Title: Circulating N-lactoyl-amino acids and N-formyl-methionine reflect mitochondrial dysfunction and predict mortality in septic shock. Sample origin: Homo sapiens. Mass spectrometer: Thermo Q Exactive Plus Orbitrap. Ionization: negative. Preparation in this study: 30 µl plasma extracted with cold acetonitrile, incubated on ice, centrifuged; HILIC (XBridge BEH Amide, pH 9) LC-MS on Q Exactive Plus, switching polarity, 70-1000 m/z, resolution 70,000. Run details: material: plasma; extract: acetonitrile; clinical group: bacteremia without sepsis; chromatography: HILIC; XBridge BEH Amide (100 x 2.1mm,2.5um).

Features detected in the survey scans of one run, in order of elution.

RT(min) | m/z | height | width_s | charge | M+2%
13.71 | 351.869 | 2.1e4 | 57 | - | -
13.80 | 173.957 | 6.5e5 | 7 | - | -
13.88 | 173.957 | 6.6e5 | 7 | - | -
13.88 | 135.030 | 3.5e4 | 77 | - | -
13.91 | 298.948 | 2.2e4 | 83 | - | -
13.97 | 234.976 | 2.1e5 | 141 | - | -
13.97 | 91.030 | 1.4e5 | 9 | - | -
13.99 | 119.035 | 5.9e5 | 33 | - | -
14.08 | 92.975 | 3.6e4 | 447 | - | -
14.08 | 272.894 | 2.3e4 | 83 | - | -
14.10 | 293.176 | 3.9e5 | 10 | 1 | -
14.10 | 467.141 | 6.7e4 | 10 | 1 | -
14.10 | 236.105 | 2.3e4 | 11 | - | -
14.10 | 172.882 | 2.0e4 | 13 | - | -
14.13 | 220.971 | 1.4e5 | 111 | - | -
14.13 | 130.061 | 3.5e4 | 291 | - | -
14.13 | 289.909 | 2.5e4 | 72 | - | -
14.13 | 176.843 | 2.0e4 | 38 | - | -
14.15 | 122.025 | 7.6e4 | 158 | - | -
14.15 | 141.020 | 4.4e4 | 7 | - | -
14.17 | 222.968 | 6.0e4 | 106 | - | -
14.17 | 185.155 | 3.3e4 | 9 | - | -
14.19 | 199.170 | 9.6e4 | 8 | - | -
14.21 | 91.030 | 3.9e5 | 9 | - | -
14.21 | 265.148 | 1.5e5 | 5 | - | -
14.21 | 227.202 | 1.3e5 | 5 | - | -
14.21 | 297.153 | 7.1e4 | 4 | - | -
14.21 | 74.025 | 6.4e4 | 16 | - | -
14.21 | 246.958 | 4.3e4 | 117 | - | -
14.21 | 271.228 | 3.8e4 | 7 | - | -
14.21 | 297.243 | 3.5e4 | 5 | - | -
14.21 | 253.217 | 3.2e4 | 7 | - | -
14.21 | 269.212 | 2.8e4 | 9 | - | -
14.21 | 150.031 | 2.3e4 | 72 | - | -
14.23 | 325.184 | 2.6e5 | 5 | - | -
14.23 | 311.169 | 1.9e5 | 5 | - | -
14.23 | 339.200 | 1.0e5 | 5 | - | -
14.23 | 281.249 | 1.0e5 | 5 | - | -
14.23 | 241.217 | 7.7e4 | 5 | - | -
14.23 | 299.259 | 4.8e4 | 5 | - | -
14.23 | 169.052 | 2.3e4 | 9 | - | -
14.26 | 130.041 | 1.1e5 | 10 | - | -
14.26 | 120.057 | 1.0e5 | 19 | - | -
14.26 | 116.025 | 8.8e4 | 9 | - | -
14.26 | 144.057 | 7.6e4 | 10 | - | -
14.26 | 269.249 | 5.3e4 | 5 | - | -
14.26 | 221.155 | 3.5e4 | 10 | - | -
14.28 | 118.041 | 1.6e5 | 19 | - | -
14.28 | 352.213 | 1.3e5 | 6 | 1 | -
14.28 | 134.047 | 8.3e4 | 26 | - | -
14.28 | 132.057 | 7.2e4 | 17 | - | -
14.28 | 235.121 | 5.4e4 | 5 | - | -
14.28 | 156.057 | 4.8e4 | 10 | - | -
14.28 | 292.192 | 4.0e4 | 6 | - | -
14.28 | 195.068 | 2.1e4 | 8 | - | -
14.28 | 124.052 | 2.0e4 | 44 | - | -
14.28 | 158.072 | 2.0e4 | 6 | - | -
14.30 | 285.989 | 1.2e5 | 58 | - | -
14.30 | 142.041 | 8.9e4 | 12 | - | -
14.30 | 117.046 | 3.4e4 | 12 | - | -
14.30 | 328.958 | 2.8e4 | 72 | - | -
14.30 | 167.987 | 2.8e4 | 68 | - | -
14.30 | 181.052 | 2.6e4 | 12 | - | -
14.30 | 168.057 | 2.5e4 | 14 | - | -
14.30 | 208.994 | 2.3e4 | 55 | - | -
14.30 | 234.929 | 2.3e4 | 102 | - | -
14.30 | 173.034 | 2.3e4 | 6 | - | -
14.32 | 168.981 | 8.4e4 | 83 | - | -
14.32 | 74.025 | 6.1e4 | 13 | - | -
14.32 | 148.973 | 2.3e4 | 57 | - | -
14.34 | 172.950 | 7.2e4 | 64 | - | -
14.34 | 150.002 | 2.0e4 | 42 | - | -
14.34 | 125.900 | 2.0e4 | 16 | - | -
14.36 | 244.961 | 1.6e5 | 115 | - | -
14.39 | 391.289 | 9.1e4 | 9 | 1 | -
14.39 | 122.025 | 6.8e4 | 9 | - | -
14.39 | 228.004 | 6.6e4 | 70 | - | -
14.39 | 226.951 | 5.7e4 | 78 | - | -
14.39 | 123.902 | 5.4e4 | 55 | - | -
14.39 | 147.947 | 3.7e4 | 34 | - | -
14.41 | 336.964 | 7.0e4 | 57 | - | -
14.41 | 293.945 | 5.3e4 | 107 | - | -
14.41 | 105.047 | 3.1e4 | 29 | - | -
14.41 | 100.041 | 2.1e4 | 57 | - | -
14.43 | 304.928 | 1.8e5 | 93 | - | -
14.43 | 214.969 | 5.2e4 | 70 | - | -
14.43 | 351.012 | 3.4e4 | 48 | - | -
14.45 | 292.946 | 3.1e5 | 142 | - | -
14.45 | 174.962 | 1.4e5 | 122 | - | -
14.45 | 167.983 | 1.2e5 | 91 | - | -
14.45 | 234.922 | 1.2e5 | 130 | - | -
14.45 | 330.956 | 3.1e4 | 52 | - | -
14.45 | 245.960 | 2.9e4 | 66 | - | -
14.45 | 180.038 | 2.2e4 | 55 | - | -
14.47 | 233.978 | 1.1e5 | 193 | - | -
14.47 | 329.030 | 6.4e4 | 51 | - | -
14.47 | 286.974 | 4.1e4 | 49 | - | -
14.47 | 189.089 | 3.8e4 | 18 | - | -
14.47 | 330.990 | 3.7e4 | 52 | - | -
14.47 | 365.988 | 2.4e4 | 142 | - | -
14.49 | 246.981 | 1.4e5 | 56 | - | -
14.52 | 119.035 | 6.6e5 | 25 | - | -
14.52 | 181.009 | 3.8e5 | 56 | - | -
14.52 | 233.924 | 1.6e5 | 134 | - | -
14.52 | 74.025 | 5.7e4 | 12 | - | -
14.52 | 294.943 | 3.6e4 | 103 | - | -
14.52 | 172.968 | 2.4e4 | 57 | - | -
14.54 | 257.016 | 9.9e4 | 62 | - | -
14.54 | 328.984 | 4.4e4 | 30 | - | -
14.54 | 268.998 | 4.2e4 | 51 | - | -
14.54 | 302.948 | 2.4e4 | 57 | - | -
14.56 | 316.981 | 3.6e4 | 95 | - | -
14.56 | 175.954 | 3.4e4 | 106 | - | -
14.56 | 98.036 | 2.0e4 | 53 | - | -
14.58 | 348.999 | 2.2e4 | 38 | - | -
14.60 | 306.925 | 2.5e4 | 84 | - | -
14.62 | 463.980 | 2.1e4 | 38 | - | -
14.65 | 184.994 | 6.1e4 | 62 | - | -
14.67 | 314.928 | 6.1e4 | 65 | - | -
14.69 | 292.892 | 3.5e5 | 76 | - | -
14.69 | 286.912 | 3.1e5 | 122 | - | -
14.69 | 252.979 | 6.7e4 | 78 | - | -
14.69 | 74.025 | 6.0e4 | 5 | - | -
14.69 | 294.888 | 4.6e4 | 78 | - | -
14.69 | 316.927 | 2.7e4 | 60 | - | -
14.69 | 268.901 | 2.7e4 | 108 | - | -
14.69 | 258.958 | 2.3e4 | 52 | - | -
14.71 | 256.961 | 1.9e5 | 58 | - | -
14.71 | 313.053 | 1.1e5 | 39 | - | -
14.71 | 334.938 | 8.5e4 | 48 | - | -
14.71 | 374.328 | 7.5e4 | 9 | - | -
14.71 | 364.889 | 5.4e4 | 119 | - | -
14.71 | 278.997 | 4.5e4 | 51 | - | -
14.71 | 371.868 | 3.6e4 | 76 | - | -
14.71 | 366.886 | 2.7e4 | 112 | - | -
14.71 | 338.964 | 2.7e4 | 55 | - | -
14.71 | 318.016 | 2.2e4 | 21 | - | -
14.71 | 422.149 | 2.2e4 | 30 | - | -
14.71 | 478.868 | 2.0e4 | 40 | - | -
14.73 | 376.307 | 2.5e4 | 8 | - | -
14.75 | 312.899 | 7.0e4 | 81 | - | -
14.75 | 293.891 | 6.4e4 | 85 | - | -
14.75 | 178.984 | 5.2e4 | 62 | - | -
14.75 | 396.865 | 4.4e4 | 39 | - | -
14.75 | 257.960 | 2.9e4 | 53 | - | -
14.77 | 254.961 | 3.3e5 | 58 | - | -
14.77 | 250.982 | 1.7e5 | 82 | - | -
14.77 | 311.902 | 1.0e5 | 82 | - | -
14.77 | 370.869 | 9.9e4 | 106 | - | -
14.77 | 198.991 | 9.2e4 | 69 | - | -
14.77 | 156.944 | 7.7e4 | 87 | - | -
14.77 | 172.952 | 5.8e4 | 26 | - | -
14.77 | 270.935 | 5.7e4 | 58 | - | -
14.77 | 381.977 | 5.1e4 | 56 | - | -
14.77 | 164.012 | 4.4e4 | 47 | - | -
14.77 | 305.927 | 4.1e4 | 74 | - | -
14.77 | 234.983 | 2.7e4 | 148 | - | -
14.77 | 395.993 | 2.4e4 | 59 | - | -
14.77 | 459.955 | 2.2e4 | 19 | - | -
14.80 | 310.902 | 5.0e5 | 101 | - | -
14.80 | 348.935 | 7.6e4 | 39 | - | -
14.80 | 172.951 | 6.5e4 | 75 | - | -
14.80 | 474.842 | 3.9e4 | 27 | - | -
14.80 | 374.895 | 3.1e4 | 53 | - | -
14.80 | 352.937 | 2.6e4 | 58 | - | -
14.82 | 197.994 | 1.4e5 | 60 | 1 | -
14.82 | 74.025 | 5.1e4 | 6 | - | -
14.82 | 287.911 | 4.9e4 | 118 | - | -
14.82 | 358.946 | 3.3e4 | 51 | - | -
14.84 | 167.021 | 7.2e4 | 8 | - | -
14.86 | 288.909 | 1.4e5 | 122 | - | -
14.86 | 136.936 | 4.3e4 | 87 | - | -
14.88 | 174.955 | 6.2e5 | 136 | - | -
14.88 | 155.947 | 1.3e5 | 111 | - | -
14.88 | 414.876 | 3.8e4 | 38 | - | -
14.88 | 270.969 | 2.4e4 | 49 | - | -
14.88 | 172.882 | 2.1e4 | 9 | - | -
14.90 | 173.045 | 2.2e4 | 98 | - | -
14.93 | 276.943 | 6.3e4 | 57 | - | -
14.93 | 84.951 | 3.3e4 | 36 | - | -
14.93 | 456.858 | 2.7e4 | 46 | - | -
14.93 | 314.983 | 2.1e4 | 56 | - | -
14.93 | 395.149 | 2.0e4 | 39 | - | -
14.93 | 309.101 | 1.9e4 | 39 | - | -
14.95 | 248.987 | 1.0e5 | 57 | - | -
14.95 | 419.901 | 3.3e4 | 42 | - | -
14.95 | 500.905 | 2.6e4 | 52 | - | -
14.95 | 156.951 | 1.9e4 | 69 | - | -
14.97 | 82.954 | 9.3e4 | 36 | - | -
14.97 | 74.025 | 6.1e4 | 10 | - | -
14.97 | 434.875 | 3.1e4 | 52 | - | -
14.97 | 192.088 | 2.0e4 | 40 | - | -
14.99 | 255.960 | 3.3e4 | 57 | - | -
14.99 | 172.968 | 2.2e4 | 17 | - | -
15.01 | 196.984 | 4.3e4 | 61 | - | -
15.01 | 112.015 | 2.1e4 | 21 | - | -
15.01 | 173.034 | 2.1e4 | 12 | - | -
15.03 | 440.885 | 4.0e4 | 35 | - | -
15.06 | 418.902 | 1.3e5 | 55 | - | -
15.08 | 236.918 | 2.2e4 | 58 | - | -
15.08 | 420.899 | 2.0e4 | 39 | - | -
15.14 | 74.025 | 6.5e4 | 9 | - | -
15.14 | 292.917 | 2.5e4 | 43 | - | -
